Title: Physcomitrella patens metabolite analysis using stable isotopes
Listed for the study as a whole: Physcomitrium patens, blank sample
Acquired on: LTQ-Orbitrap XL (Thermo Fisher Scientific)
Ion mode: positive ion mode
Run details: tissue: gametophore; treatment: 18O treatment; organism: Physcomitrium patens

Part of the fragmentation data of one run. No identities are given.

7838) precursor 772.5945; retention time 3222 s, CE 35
MAJOR [over 25%]:
313.291; 337.343; 575.461; 593.325
MINOR [up to 25%]:
592.508; 737.230; 493.352; 263.182

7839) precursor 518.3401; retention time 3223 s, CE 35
MAJOR [over 25%]:
487.118; 431.092
MINOR [up to 25%]:
375.335

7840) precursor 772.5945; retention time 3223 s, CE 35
MAJOR [over 25%]:
495.385; 755.813; 738.286; 531.385; 521.394; 517.650; 489.358; 473.374; 494.249; 715.718; 456.208; 576.698; 754.863; 520.575; 447.263; 643.329; 724.219; 485.822; 742.289; 491.548; 685.763; 709.478; 631.583; 585.621; 518.427; 615.543; 279.218
MINOR [up to 25%]:
676.063; 623.372; 464.698; 756.517; 337.224; 673.311; 737.653; 713.703; 532.199

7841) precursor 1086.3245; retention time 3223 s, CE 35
MAJOR [over 25%]:
355.081; 429.173; 1037.317; 356.099; 372.142; 342.195; 444.923; 370.925; 341.299; 430.134
MINOR [up to 25%]:
325.050; 1027.040; 401.141; 401.984; 445.957; 707.377; 1008.920; 518.981; 765.848; 588.706; 601.241; 1019.283; 328.137; 790.678; 326.094; 1024.859; 581.557; 747.869; 414.795; 726.480; 982.789; 836.534; 327.205; 539.751

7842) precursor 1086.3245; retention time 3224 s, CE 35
MAJOR [over 25%]:
341.199; 355.140; 1036.647; 325.142; 429.117; 1067.932; 370.834; 502.952; 444.851; 415.055
MINOR [up to 25%]:
491.511; 389.214; 1013.929; 869.355; 724.623; 487.270; 899.882; 977.591; 1068.822; 451.440; 555.141; 480.737; 1057.570; 702.928; 712.744; 894.804; 814.842; 771.684; 1050.146; 745.708; 801.298; 573.401; 643.450; 827.399; 649.397; 973.585

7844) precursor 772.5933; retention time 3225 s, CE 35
MAJOR [over 25%]:
313.266; 575.380; 337.299; 593.203; 493.244
MINOR [up to 25%]:
592.341; 519.299; 754.757; 494.377; 737.397; 591.316

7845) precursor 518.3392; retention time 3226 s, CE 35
MAJOR [over 25%]:
487.113; 431.106

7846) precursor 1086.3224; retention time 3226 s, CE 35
MAJOR [over 25%]:
355.136; 444.782; 370.888; 341.058; 1037.242; 428.967; 445.918; 1036.296; 325.118; 371.930; 356.092; 1068.196
MINOR [up to 25%]:
429.930; 748.273; 985.623; 955.457; 835.075; 502.368; 503.098; 683.809; 327.012; 518.657; 901.187; 1012.878; 342.187; 861.846; 414.814; 443.766; 699.232; 733.521; 836.496; 1026.954; 381.358; 1011.768; 1040.345; 815.601

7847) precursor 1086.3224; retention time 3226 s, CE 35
MAJOR [over 25%]:
355.055; 1036.402; 341.007; 444.933
MINOR [up to 25%]:
370.776; 415.094; 870.115; 325.211; 576.967; 502.951; 329.212; 428.822; 704.626; 876.702; 875.310; 633.891; 344.975; 531.116; 465.220; 1042.633; 873.223; 998.279; 518.614; 514.268; 489.288; 1053.613; 962.560

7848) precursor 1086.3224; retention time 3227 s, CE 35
MAJOR [over 25%]:
1038.845; 428.859; 355.269; 502.764; 372.035; 1038.116; 430.120; 325.052; 341.067; 1067.695; 356.305
MINOR [up to 25%]:
317.254; 775.565; 1069.719; 819.535; 1037.309; 326.065; 1059.944; 431.060; 446.893; 798.673; 504.133; 417.150; 370.957; 505.037; 995.660; 343.071; 401.041; 503.367; 403.085; 987.679; 1001.779; 793.640; 985.780; 518.804; 636.947

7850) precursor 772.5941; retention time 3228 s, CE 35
MAJOR [over 25%]:
313.233; 493.331; 593.348; 575.417; 337.232; 519.309
MINOR [up to 25%]:
592.394; 494.356; 737.181; 520.539; 591.132; 263.194

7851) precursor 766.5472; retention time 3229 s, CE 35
MAJOR [over 25%]:
587.304; 569.391
MINOR [up to 25%]:
747.873; 749.382; 587.989; 698.390; 463.416; 748.641; 299.319; 495.415; 708.500; 510.481; 398.238; 511.486; 540.718; 689.395; 646.097; 731.308; 615.585
